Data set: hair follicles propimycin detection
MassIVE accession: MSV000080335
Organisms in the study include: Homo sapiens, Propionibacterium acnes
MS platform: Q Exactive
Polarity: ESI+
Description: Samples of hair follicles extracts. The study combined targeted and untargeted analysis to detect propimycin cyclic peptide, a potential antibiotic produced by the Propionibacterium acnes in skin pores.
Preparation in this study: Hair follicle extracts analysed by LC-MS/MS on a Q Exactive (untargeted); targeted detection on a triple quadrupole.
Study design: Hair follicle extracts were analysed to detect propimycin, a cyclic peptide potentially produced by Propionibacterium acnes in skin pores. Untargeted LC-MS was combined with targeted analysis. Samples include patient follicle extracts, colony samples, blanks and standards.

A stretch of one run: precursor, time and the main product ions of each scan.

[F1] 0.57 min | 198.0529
81.070 3
95.086 3
128.951 14
135.945 5
146.961 14
153.956 5
158.961 6
174.992 4
181.026 100
182.029 7
193.002 6

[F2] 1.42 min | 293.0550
83.049 27
84.960 5
94.124 3
95.087 4
97.005 100
101.061 21
115.075 3
117.011 11
119.071 22
130.006 3
149.038 15
167.048 6
197.057 44
198.062 4
215.068 51
221.119 7
243.021 8
252.977 7
266.914 5
282.855 4

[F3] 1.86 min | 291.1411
83.050 4
84.960 3
97.006 10
101.061 4
149.037 2
161.060 14
165.032 3
197.059 2
215.070 4
229.005 3
231.214 2
232.930 4
250.942 3
291.141 100

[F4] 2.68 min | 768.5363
84.082 35
102.091 50
123.118 5
128.109 4
166.161 10
184.170 100
185.176 13
202.093 3
202.110 16
227.142 4
285.185 12
302.201 12
367.261 3
385.271 19
386.275 4
467.346 21
768.537 96

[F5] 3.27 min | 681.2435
98.977 10
116.986 10
131.002 9
143.002 19
149.014 7
161.012 19
173.015 12
185.015 7
191.025 7
203.025 6
221.033 12
233.052 7
251.059 34
265.080 8
269.074 7
277.079 8
293.069 13
295.085 11
313.101 7
337.095 61
338.099 11
355.107 83
356.110 14
373.117 16
383.101 100
384.105 20
635.238 90
636.241 37

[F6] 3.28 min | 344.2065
83.050 12
85.030 5
102.093 18
107.087 20
111.046 11
119.087 10
123.118 5
129.055 35
135.083 100
136.085 8
147.068 17
165.079 45
227.053 6
299.152 5
303.126 10

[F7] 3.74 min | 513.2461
89.061 5
233.115 60
234.118 10
303.087 5
303.120 100
304.123 21

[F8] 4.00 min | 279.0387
80.949 4
81.071 4
83.050 3
99.045 3
101.060 14
107.086 15
109.102 3
123.118 3
133.065 28
135.080 26
149.023 19
157.051 6
158.053 6
183.043 3
203.146 3
219.174 100
279.039 26

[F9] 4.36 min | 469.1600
82.990 8
83.049 27
117.011 17
119.071 6
147.022 6
153.033 5
159.022 14
165.034 16
175.018 6
181.027 5
183.042 39
199.040 20
200.040 5
201.055 18
215.083 26
229.005 12
245.001 39
251.811 5
328.692 4
331.136 16
371.204 7
389.216 16
395.107 16
396.112 9
451.166 27
452.173 8
453.179 45
469.163 100

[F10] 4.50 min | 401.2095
83.050 9
107.049 11
163.112 30
189.031 24
219.175 30
220.181 6
257.215 7
289.083 33
345.107 6
345.146 100
346.150 19
401.208 48

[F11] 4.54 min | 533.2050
89.061 1
94.003 1
203.049 1
219.174 11
220.180 2
250.157 1
250.181 1
289.232 1
337.159 4
407.201 3
421.761 1
437.212 3
438.219 1
501.176 8
502.186 2
533.204 100

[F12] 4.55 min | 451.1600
83.049 26
101.061 3
117.010 25
119.087 4
135.020 8
147.021 10
165.031 35
175.015 42
176.021 4
181.026 9
227.047 6
231.078 11
275.067 16
313.124 6
321.028 10
331.130 100
332.133 18
339.039 9
369.183 5
377.091 33
378.094 6
387.193 31
388.196 7
395.109 50
395.173 9
396.105 12
433.154 29
434.156 8

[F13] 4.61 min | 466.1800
83.049 12
165.031 4
175.016 5
215.018 4
259.169 12
331.130 12
337.023 56
338.026 9
377.091 4
387.191 5
393.015 3
393.039 4
393.086 100
394.090 20
395.101 10
433.155 5
447.356 3
449.148 18
450.152 5
451.165 19

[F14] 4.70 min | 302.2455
84.081 27
113.061 5
219.174 100
220.178 17
266.252 3

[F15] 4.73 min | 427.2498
119.085 11
133.065 15
240.232 16
241.235 3
296.188 6
314.199 5
353.248 5
355.263 18
356.266 5
381.242 100
382.245 28
399.253 25
400.255 7
427.248 18

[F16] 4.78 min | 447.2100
111.044 3
116.071 3
119.085 16
129.055 3
133.065 100
134.068 11
135.080 5
147.065 4
151.077 3
163.112 3
219.174 4
279.122 5
391.107 3

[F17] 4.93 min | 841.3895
184.076 23
411.190 27
412.201 7
453.188 100
454.193 27

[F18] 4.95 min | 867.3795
437.109 3
437.193 98
438.197 28
439.202 4
453.181 100
454.186 28
455.179 6

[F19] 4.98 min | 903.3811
283.010 12
437.193 5
457.151 4
489.178 100
490.181 24

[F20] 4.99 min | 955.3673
283.010 12
457.150 3
489.110 4
489.178 100
490.181 25

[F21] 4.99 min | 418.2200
119.086 100
120.089 69
121.092 19
135.080 5
136.084 4

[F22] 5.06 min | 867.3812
437.193 99
438.197 29
453.167 100
454.170 31
455.167 7

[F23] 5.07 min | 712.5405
95.086 3
119.087 6
197.193 3
250.253 15
278.252 8
280.235 6
280.263 100
281.267 21
298.273 37
299.281 7
316.284 37
317.294 6
398.249 9
437.203 8
438.206 7
506.390 3

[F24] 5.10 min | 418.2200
119.085 100
120.089 68
121.092 18
135.080 6
136.084 3

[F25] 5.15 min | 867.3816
437.193 100
438.196 29
453.180 41
454.183 12

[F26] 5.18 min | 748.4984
90.055 7
184.073 6
280.263 4
298.273 8
316.284 35
317.288 7
334.295 100
335.298 22

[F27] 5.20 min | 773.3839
83.049 9
101.060 4
175.015 35
184.073 9
231.078 7
275.067 12
331.130 100
332.133 17
387.193 46
388.196 11

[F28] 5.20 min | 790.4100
83.049 5
175.015 20
231.078 6
275.067 9
331.130 100
332.133 18
387.193 94
388.196 22

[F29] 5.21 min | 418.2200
119.085 100
120.089 69
121.092 18
135.080 3

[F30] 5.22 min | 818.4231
107.085 5
119.085 100
120.089 10
129.054 3
135.080 29
281.138 5
331.130 8
387.193 6
415.211 17
416.215 5

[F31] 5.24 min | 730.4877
81.070 3
95.085 4
119.085 3
280.263 17
281.266 4
298.273 15
299.276 4
316.284 100
317.287 22

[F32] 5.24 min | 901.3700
268.263 4
437.193 26
438.196 8
487.162 100
488.165 23

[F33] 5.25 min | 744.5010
81.070 4
95.085 3
97.101 4
119.085 22
135.080 4
228.232 4
264.268 15
265.272 3
274.252 3
276.268 5
292.263 7
294.278 100
295.282 23
312.289 20
313.292 5
330.300 21
331.303 5
447.346 3
506.383 5

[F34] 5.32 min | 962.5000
119.085 100
120.089 9
133.065 11
135.080 11
263.127 5
415.211 5
531.274 7

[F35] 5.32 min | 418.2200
119.085 100
120.089 70
121.092 19
135.080 4

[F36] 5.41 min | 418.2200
119.085 100
120.089 70
121.092 19
135.080 4

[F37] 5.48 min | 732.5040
282.279 19
283.282 4
300.289 21
301.292 4
318.300 100
319.303 22

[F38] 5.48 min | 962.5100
119.085 100
120.089 8
133.065 11
135.080 11
263.127 5
415.212 4
531.274 6

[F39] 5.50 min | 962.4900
119.085 100
120.089 9
133.065 10
135.080 11
263.127 5
415.212 5
531.274 6

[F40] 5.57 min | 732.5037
270.279 3
282.279 18
283.282 4
300.289 20
301.292 4
318.300 100
319.303 23

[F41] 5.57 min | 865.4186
437.193 24
438.197 5
451.210 100
452.213 30
453.176 14

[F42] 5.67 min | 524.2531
83.049 7
117.010 6
165.031 11
175.015 10
231.078 4
275.067 5
321.028 5
331.130 47
332.133 9
339.039 4
377.091 16
378.095 3
387.193 19
388.196 5
395.102 31
396.105 6
433.154 18
434.157 4
451.164 100
452.167 25
453.169 3

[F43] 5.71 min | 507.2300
83.049 14
89.060 5
117.010 14
133.087 4
135.021 4
147.020 5
165.031 19
175.015 22
181.026 6
227.051 3
231.078 7
275.067 10
313.125 3
321.028 6
331.130 75
332.133 14
339.039 7
377.091 24
378.102 4
387.193 28
388.197 6
395.102 47
396.104 9
429.318 61
433.154 27
434.157 7
451.164 100
452.167 28

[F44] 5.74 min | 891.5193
85.101 5
89.060 33
119.085 5
133.086 19
151.096 3
177.112 6
195.122 21
363.310 100
364.314 22
380.337 17
381.340 4

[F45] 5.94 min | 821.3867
407.183 15
408.186 4
437.193 100
438.197 28

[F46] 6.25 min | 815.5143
86.096 4
125.000 2
155.068 1
184.073 35
185.077 5
186.077 1
199.094 1
243.120 1
287.146 1
471.167 1
729.403 5
730.407 2
815.513 100

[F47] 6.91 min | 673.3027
87.978 1
89.061 1
140.069 1
184.076 1
198.994 1
203.107 1
219.174 4
220.181 1
259.144 1
259.169 10
260.172 3
309.281 1
331.086 1
347.194 1
391.165 2
405.178 2
437.160 1
505.102 1
561.165 1
617.230 1
626.317 2
627.324 2
673.303 100

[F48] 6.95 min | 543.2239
119.087 3
280.995 6
487.162 100
488.165 27

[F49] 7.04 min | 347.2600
81.071 1
83.087 1
93.071 1
95.087 2
109.103 1
119.087 1
121.103 1
123.119 1
133.066 1
133.103 1
135.119 1
149.135 1
303.190 1
331.270 1
347.256 100

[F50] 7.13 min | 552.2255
455.136 100
456.139 25
457.142 3
473.146 11
496.162 3

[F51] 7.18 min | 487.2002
119.086 16
157.063 9
217.099 3
219.055 92
220.058 10
235.109 4
353.128 21
354.131 6
433.153 6
487.201 100
